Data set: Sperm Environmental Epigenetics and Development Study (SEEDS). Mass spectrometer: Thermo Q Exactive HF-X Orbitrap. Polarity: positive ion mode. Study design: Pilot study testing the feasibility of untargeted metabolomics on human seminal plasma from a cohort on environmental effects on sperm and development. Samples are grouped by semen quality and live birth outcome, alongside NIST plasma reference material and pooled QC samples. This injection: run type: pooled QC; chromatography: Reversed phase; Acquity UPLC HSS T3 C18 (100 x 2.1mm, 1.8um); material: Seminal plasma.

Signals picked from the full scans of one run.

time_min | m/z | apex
0.73 | 218.1500 | 1.8e6
0.75 | 171.0765 | 1.7e7
0.75 | 230.7892 | 1.7e7
0.75 | 287.2441 | 1.0e7
0.75 | 100.0757 | 6.9e6
0.75 | 224.1129 | 3.9e6
0.76 | 118.0863 | 1.9e7
0.76 | 244.1292 | 1.6e7
0.76 | 384.1500 | 1.4e7
0.76 | 385.1646 | 1.1e7
0.76 | 203.1027 | 1.0e7
0.76 | 246.0907 | 8.1e6
0.76 | 498.1932 | 7.4e6
0.76 | 335.0947 | 6.8e6
0.76 | 530.2085 | 6.8e6
0.76 | 295.1023 | 6.6e6
0.76 | 191.0663 | 5.8e6
0.76 | 552.1905 | 4.9e6
0.76 | 272.1717 | 3.8e6
0.76 | 213.0870 | 3.7e6
0.76 | 315.1116 | 3.0e6
0.76 | 293.0979 | 2.0e6
0.76 | 246.1084 | 2.0e6
0.77 | 370.1721 | 2.7e7
0.77 | 161.1366 | 2.4e7
0.77 | 274.0920 | 2.1e7
0.77 | 130.0864 | 2.1e7
0.77 | 176.0919 | 2.0e7
0.77 | 146.1177 | 1.8e7
0.77 | 217.1058 | 1.8e7
0.77 | 238.0380 | 1.5e7
0.77 | 350.6302 | 1.2e7
0.77 | 315.1396 | 1.1e7
0.77 | 424.8569 | 8.2e6
0.77 | 259.7998 | 7.8e6
0.77 | 389.1961 | 6.4e6
0.77 | 664.2901 | 6.4e6
0.77 | 176.1031 | 6.0e6
0.77 | 201.1599 | 6.0e6
0.77 | 110.0601 | 5.3e6
